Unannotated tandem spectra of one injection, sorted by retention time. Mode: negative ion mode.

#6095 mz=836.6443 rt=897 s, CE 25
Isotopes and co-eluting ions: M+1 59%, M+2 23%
[100.9317, 388]
[115.9195, 999]
[158.9741, 648]
[170.8830, 114]
[348.0327, 121]
[484.1835, 148]

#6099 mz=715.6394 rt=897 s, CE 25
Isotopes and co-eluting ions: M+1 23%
[149.8423, 402]
[259.1768, 429]
[286.8436, 366]
[526.0857, 475]
[580.7391, 521]
[580.8256, 999]

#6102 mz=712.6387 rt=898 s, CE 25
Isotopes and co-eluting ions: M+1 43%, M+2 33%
[97.4772, 999]
[140.1207, 193]
[244.1647, 199]
[262.0255, 208]
[292.6011, 232]

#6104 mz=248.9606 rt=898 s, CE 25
[112.9844, 999]

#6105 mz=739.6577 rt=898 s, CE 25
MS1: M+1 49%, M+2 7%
[110.9354, 941]
[120.0105, 961]
[328.9190, 917]
[418.0099, 999]
[490.4214, 978]

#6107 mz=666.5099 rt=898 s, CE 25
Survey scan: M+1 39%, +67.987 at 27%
[152.9947, 318]
[155.1785, 119]
[174.8910, 123]
[241.2169, 999]
[288.2938, 351]
[377.2095, 273]
[395.2211, 228]

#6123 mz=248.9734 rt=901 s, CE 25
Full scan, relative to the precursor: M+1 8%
[112.9843, 24]
[248.9731, 999]

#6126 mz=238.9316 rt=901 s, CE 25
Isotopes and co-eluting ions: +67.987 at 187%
[100.9307, 46]
[102.9555, 999]
[112.9841, 135]
[195.1390, 81]

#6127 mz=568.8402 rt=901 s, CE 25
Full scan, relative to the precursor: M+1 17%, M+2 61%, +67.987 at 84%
[86.6033, 360]
[97.4781, 999]
[98.7167, 270]
[112.1696, 292]
[122.3968, 320]
[153.3847, 318]
[165.2511, 329]
[175.4705, 331]
[188.0735, 310]
[228.9029, 484]
[374.7214, 340]

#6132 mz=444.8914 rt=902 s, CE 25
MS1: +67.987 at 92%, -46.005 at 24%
[95.9323, 229]
[104.9522, 999]
[112.9842, 387]
[123.1306, 254]
[291.1245, 250]
[345.4102, 222]

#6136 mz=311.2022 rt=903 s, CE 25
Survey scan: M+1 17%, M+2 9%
[102.9661, 48]
[149.0962, 136]
[174.9553, 768]
[222.1802, 45]
[234.0202, 48]
[277.3062, 51]
[293.2092, 48]
[311.1987, 999]

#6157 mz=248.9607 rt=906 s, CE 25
[112.9844, 999]

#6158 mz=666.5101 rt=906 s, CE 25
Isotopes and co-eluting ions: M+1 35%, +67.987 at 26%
[78.9572, 116]
[152.9951, 383]
[241.2177, 999]
[288.2924, 309]
[377.2093, 477]
[424.2843, 139]
[463.8524, 124]
[536.5899, 141]
[666.5102, 149]

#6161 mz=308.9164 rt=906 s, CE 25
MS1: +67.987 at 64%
[77.0491, 74]
[104.9526, 999]
[112.9846, 123]
[136.9184, 77]
[201.8712, 66]
[220.8517, 73]

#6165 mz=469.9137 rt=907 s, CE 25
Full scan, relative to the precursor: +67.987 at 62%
[97.4768, 415]
[97.4829, 214]
[101.1526, 220]
[129.9746, 999]

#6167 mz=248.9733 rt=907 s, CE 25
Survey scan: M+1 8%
[112.9844, 21]
[248.9731, 999]

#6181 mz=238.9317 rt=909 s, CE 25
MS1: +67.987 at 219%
[102.9555, 999]
[111.0308, 42]
[112.9839, 105]
[195.1390, 98]

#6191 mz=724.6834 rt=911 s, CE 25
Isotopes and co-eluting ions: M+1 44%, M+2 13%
[106.0201, 157]
[112.9841, 657]
[113.9595, 203]
[180.9719, 221]
[207.0110, 189]
[248.9604, 685]
[269.1396, 153]
[279.2995, 157]
[316.9482, 390]
[445.7529, 147]
[527.1539, 185]
[542.9748, 200]
[546.1035, 201]
[678.6804, 999]

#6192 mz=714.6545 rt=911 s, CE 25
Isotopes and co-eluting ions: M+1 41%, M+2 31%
[102.9552, 648]
[112.9846, 615]
[162.9590, 285]
[187.9679, 262]
[238.9317, 999]
[306.9212, 671]
[412.1709, 309]
[705.0234, 287]

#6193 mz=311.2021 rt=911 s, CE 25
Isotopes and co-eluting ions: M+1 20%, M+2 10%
[79.9307, 47]
[146.9600, 85]
[149.0963, 149]
[162.1935, 46]
[174.9555, 691]
[311.1996, 999]

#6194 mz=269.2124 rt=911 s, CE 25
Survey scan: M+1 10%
[173.9594, 72]
[269.2123, 999]

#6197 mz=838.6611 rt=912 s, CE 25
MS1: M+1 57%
[115.9192, 999]
[158.9747, 659]
[218.8483, 374]
[508.7550, 405]
[544.5168, 387]
[657.7220, 386]

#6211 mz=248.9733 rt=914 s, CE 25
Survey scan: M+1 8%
[112.9843, 24]
[248.9731, 999]

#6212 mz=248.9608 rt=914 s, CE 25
[112.9844, 999]

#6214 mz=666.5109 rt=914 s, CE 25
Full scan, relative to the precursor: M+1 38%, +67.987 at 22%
[152.8209, 140]
[152.9947, 332]
[241.2169, 999]
[288.2930, 359]
[377.2092, 293]

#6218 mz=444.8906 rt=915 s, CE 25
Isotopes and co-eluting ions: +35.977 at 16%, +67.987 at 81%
[96.7133, 393]
[97.4797, 564]
[100.2449, 406]
[104.9522, 999]
[140.4510, 403]
[142.0133, 417]
[171.1319, 467]
[236.7186, 400]

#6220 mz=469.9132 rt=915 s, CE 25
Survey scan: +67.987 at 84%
[96.4412, 303]
[97.4755, 286]
[97.4810, 317]
[99.6628, 282]
[129.9745, 999]
[264.8033, 227]

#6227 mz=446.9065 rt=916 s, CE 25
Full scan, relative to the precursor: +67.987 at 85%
[83.4009, 137]
[87.6061, 139]
[97.4772, 475]
[102.6955, 124]
[174.9552, 999]
[200.3139, 132]
[204.3563, 156]
[213.7799, 130]
[220.5623, 178]
[242.9431, 507]

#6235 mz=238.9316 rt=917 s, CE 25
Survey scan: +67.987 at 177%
[88.9819, 42]
[101.8711, 40]
[102.9555, 999]
[112.9843, 65]
[195.1387, 78]

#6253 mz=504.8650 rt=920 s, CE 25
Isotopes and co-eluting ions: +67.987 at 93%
[164.9260, 999]
[232.9146, 721]
[340.2815, 535]
[458.0518, 487]

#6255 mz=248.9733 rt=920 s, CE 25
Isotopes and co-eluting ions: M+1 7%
[112.9844, 21]
[248.9731, 999]

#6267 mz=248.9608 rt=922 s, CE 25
[112.9843, 999]

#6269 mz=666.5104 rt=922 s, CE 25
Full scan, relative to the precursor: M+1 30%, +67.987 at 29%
[78.9570, 170]
[96.8938, 149]
[152.9952, 501]
[197.7996, 153]
[241.2167, 999]
[288.2936, 343]
[298.1664, 157]
[377.2101, 586]
[666.5005, 237]

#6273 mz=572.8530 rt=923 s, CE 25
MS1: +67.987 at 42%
[75.1530, 425]
[84.6266, 417]
[97.4756, 999]
[97.4814, 894]
[124.3068, 475]
[158.4204, 412]
[164.6112, 505]
[232.0553, 569]
[232.9158, 496]

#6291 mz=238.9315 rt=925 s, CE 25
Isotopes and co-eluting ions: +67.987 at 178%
[102.9555, 999]
[112.9841, 123]
[195.1390, 75]
[236.0374, 46]

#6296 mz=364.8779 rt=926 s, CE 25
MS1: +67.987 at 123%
[90.9220, 210]
[92.9265, 999]
[102.9552, 620]
[157.8776, 202]
[228.9031, 342]
[230.7999, 212]
[270.1347, 202]

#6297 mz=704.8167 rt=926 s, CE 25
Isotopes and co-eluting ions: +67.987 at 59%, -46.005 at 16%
[79.0563, 270]
[92.9259, 277]
[102.9552, 468]
[112.9843, 371]
[228.9020, 714]
[251.2553, 235]
[296.8903, 300]
[432.8714, 264]
[508.8061, 312]
[580.8385, 999]

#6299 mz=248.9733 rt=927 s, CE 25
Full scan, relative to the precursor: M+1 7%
[112.9844, 22]
[248.9732, 999]

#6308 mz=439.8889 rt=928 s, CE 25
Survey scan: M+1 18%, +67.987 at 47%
[97.4801, 999]
[217.2839, 677]
[235.9249, 973]
[260.1924, 726]
[301.3560, 709]

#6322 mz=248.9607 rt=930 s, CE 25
[112.9844, 999]

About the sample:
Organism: Homo sapiens
Acquired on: Thermo Q Exactive Orbitrap
Run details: blank injection
Method: negative ion mode
Extract: methanol-chloroform lipid extraction
Medium: DMEM with 10% fetal bovine serum
Genotype: control shRNA (shNC)
Material: renal cancer cells
Strain: RCC4
Project: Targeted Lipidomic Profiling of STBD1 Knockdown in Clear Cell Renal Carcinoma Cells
